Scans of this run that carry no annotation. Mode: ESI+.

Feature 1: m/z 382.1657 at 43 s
strong (>30%): 184.0292 202.0394 220.0508
medium (5-30%): 84.9606 138.0226 156.0343 174.0450 185.0316 203.0425 283.0970
weak (<5%): 192.0559 301.1042

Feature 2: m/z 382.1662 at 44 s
strong (>30%): 184.0284 202.0390 220.0507
medium (5-30%): 138.0224 156.0316 203.0405 283.0978
weak (<5%): 84.9591 174.0433 192.0562 195.1179 202.0097 284.1066 301.1065

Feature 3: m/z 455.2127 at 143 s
strong (>30%): 195.0758 223.0714
medium (5-30%): 116.0703 161.0709 196.0782 224.0772 294.1454 322.1377
weak (<5%): 212.9215 295.1446

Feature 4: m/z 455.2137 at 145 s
strong (>30%): 195.0776 223.0720
medium (5-30%): 116.0707 196.0797 224.0753 294.1445 322.1415
weak (<5%): 129.1038 133.0782 166.0503 167.0820 179.0832 213.0874 232.1428 295.1473

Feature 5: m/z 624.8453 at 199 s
strong (>30%): 622.0283
medium (5-30%): 540.0059 623.0314
weak (<5%): 393.9725 415.9716 475.9945 477.9884 558.0182

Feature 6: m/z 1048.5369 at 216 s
strong (>30%): 731.3446 844.4235 845.4222 862.4362 863.4431 1048.5378
medium (5-30%): 187.1103 516.2460 517.2557 603.2833 630.2972 648.3029 713.3333 732.3456 749.3502 826.4100 827.4148 846.4221

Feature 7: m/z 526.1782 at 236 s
strong (>30%): 485.1516 503.1623
medium (5-30%): 369.1775 387.1855 405.1931 486.1577 504.1650 505.1597 521.1763
weak (<5%): 147.1160 196.9451 357.1774 375.1850 423.2045 424.2115 425.1277 467.1410 487.1570

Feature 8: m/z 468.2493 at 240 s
strong (>30%): 344.1733
medium (5-30%): 285.1608 343.1648 345.1777 468.2494
weak (<5%): 225.1402 271.1451 286.1636 346.1794

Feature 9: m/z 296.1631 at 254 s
strong (>30%): 110.0612 124.0763 164.0709 211.1242 285.1604
medium (5-30%): 96.0798 125.0844 126.0889 136.0771 180.1007 212.1294 225.1384 265.1313 269.1255 271.1465 282.1415 283.1462 286.1630

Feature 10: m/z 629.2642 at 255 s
strong (>30%): 343.1637 381.1148 399.1259 506.1985 629.2644
medium (5-30%): 344.1655 365.1441 382.1198 400.1277 401.1316 463.2071 490.2258 505.1898 507.2035 524.2047 591.3222 607.2818 622.0249

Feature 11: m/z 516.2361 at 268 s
strong (>30%): 301.1556 429.1690 516.2348
medium (5-30%): 228.1293 255.1486 257.1319 273.1636 275.1465 302.1602 303.1375 328.1477 329.1516 356.1989 401.1756 413.1764 430.1740 431.1778 432.1878

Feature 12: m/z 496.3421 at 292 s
strong (>30%): 212.1285 241.1279 496.3440
medium (5-30%): 109.0772 170.0933 180.1002 197.1379 210.1156 213.1307 242.1311 477.3459 478.3445 494.3223
weak (<5%): 113.9667 224.1056 355.2682 433.0378

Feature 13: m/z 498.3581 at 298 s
strong (>30%): 212.1289 498.3580
medium (5-30%): 213.1311
weak (<5%): 496.3412

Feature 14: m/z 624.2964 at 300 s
strong (>30%): 622.0291
medium (5-30%): 540.0059
weak (<5%): 393.9716 475.9938 477.9896 558.0169

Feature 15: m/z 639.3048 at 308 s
strong (>30%): 301.1549
medium (5-30%): 148.0743 206.0808 287.1368 302.1598 329.1510 371.1634 431.1829 432.1938 621.2964 639.2986
weak (<5%): 188.9158 271.1413 289.1064 330.1491 429.1665 496.1932 503.2710

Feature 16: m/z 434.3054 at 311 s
strong (>30%): 434.3068
medium (5-30%): 404.2605 405.2575 419.2836
weak (<5%): 123.0814 147.1120 150.0937 165.1289 261.0593 309.1286 337.1100 431.2710

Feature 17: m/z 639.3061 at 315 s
strong (>30%): 301.1563 431.1822
medium (5-30%): 273.1599 289.1385 291.1470 301.1195 302.1563 303.1637 329.1611 413.1725 432.1829 468.2082 484.2018 622.0291

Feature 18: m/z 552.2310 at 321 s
strong (>30%): 395.2256 413.2390 493.1933 511.2041 512.2080 529.2139 530.2202
medium (5-30%): 357.2800 396.2304 414.2401 431.2451 432.2487 449.2573 494.1999 495.1994 513.2086 531.2161 547.2234

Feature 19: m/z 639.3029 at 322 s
strong (>30%): 301.1549 429.1650 431.1778 637.2876
medium (5-30%): 124.0762 257.1267 289.1590 302.1584 303.1370 329.1524 357.2765 401.1727 413.1695 430.1725 432.1884 516.2343 517.2393 639.2997

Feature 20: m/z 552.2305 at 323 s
strong (>30%): 395.2269 413.2373 431.2480 493.1939 511.2049 529.2154
medium (5-30%): 357.2808 396.2306 414.2414 432.2506 449.2616 494.1976 495.1940 512.2078 513.2065 530.2194 531.2180 547.2250

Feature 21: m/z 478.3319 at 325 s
strong (>30%): 478.3332
medium (5-30%): 392.2957
weak (<5%): 192.1029 196.1342 393.2931 475.3399

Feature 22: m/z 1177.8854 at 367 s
strong (>30%): 357.2798
medium (5-30%): 339.2691 358.2831 375.2903 376.2937 785.5928 786.5965
weak (<5%): 359.2860 393.3006 767.5827 787.5997

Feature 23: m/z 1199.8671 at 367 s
strong (>30%): 413.2670 415.2830
medium (5-30%): 414.2705 416.2862 433.2934 807.5746 808.5778
weak (<5%): 417.2894 434.2971 809.5802

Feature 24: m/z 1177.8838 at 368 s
strong (>30%): 357.2796
medium (5-30%): 339.2693 355.2639 358.2829 373.2749 375.2894 785.5914
weak (<5%): 356.2674 359.2861 374.2772 376.2933 783.5768 784.5799 786.5947

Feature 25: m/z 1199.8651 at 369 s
strong (>30%): 413.2667 414.2702 415.2821
medium (5-30%): 416.2853
weak (<5%): 433.2931 805.5598 807.5701

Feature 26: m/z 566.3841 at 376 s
strong (>30%): 564.3688
medium (5-30%): 518.3708 566.3795
weak (<5%): 114.0532 509.3162 519.3699

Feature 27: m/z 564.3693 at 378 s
strong (>30%): 564.3704
medium (5-30%): 114.0557 518.3618

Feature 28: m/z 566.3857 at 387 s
strong (>30%): 566.3818
medium (5-30%): 114.0554 520.3849 522.3943 550.3918

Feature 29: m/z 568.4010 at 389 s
strong (>30%): 568.3992
medium (5-30%): 491.3048 498.3557 509.3164 549.2628 566.3859
weak (<5%): 522.3936

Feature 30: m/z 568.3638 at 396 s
strong (>30%): 494.3282 568.3635
medium (5-30%): 495.3318 496.3359
weak (<5%): 310.2275 489.2854 497.3413 507.3068 509.2926 547.2542

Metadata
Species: Acinonyx jubatus
Instrument: maXis
Preparation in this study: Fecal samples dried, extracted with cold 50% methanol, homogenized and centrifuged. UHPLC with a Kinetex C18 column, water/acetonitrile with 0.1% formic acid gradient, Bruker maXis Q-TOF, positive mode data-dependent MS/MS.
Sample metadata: extract: 50% methanol; treatment: diet transition phase 2; material: feces; method: C18 UHPLC, maXis Q-TOF, positive mode
Study: SEED - Cheetah diet / livers necrosis study - Ion Identity Networking
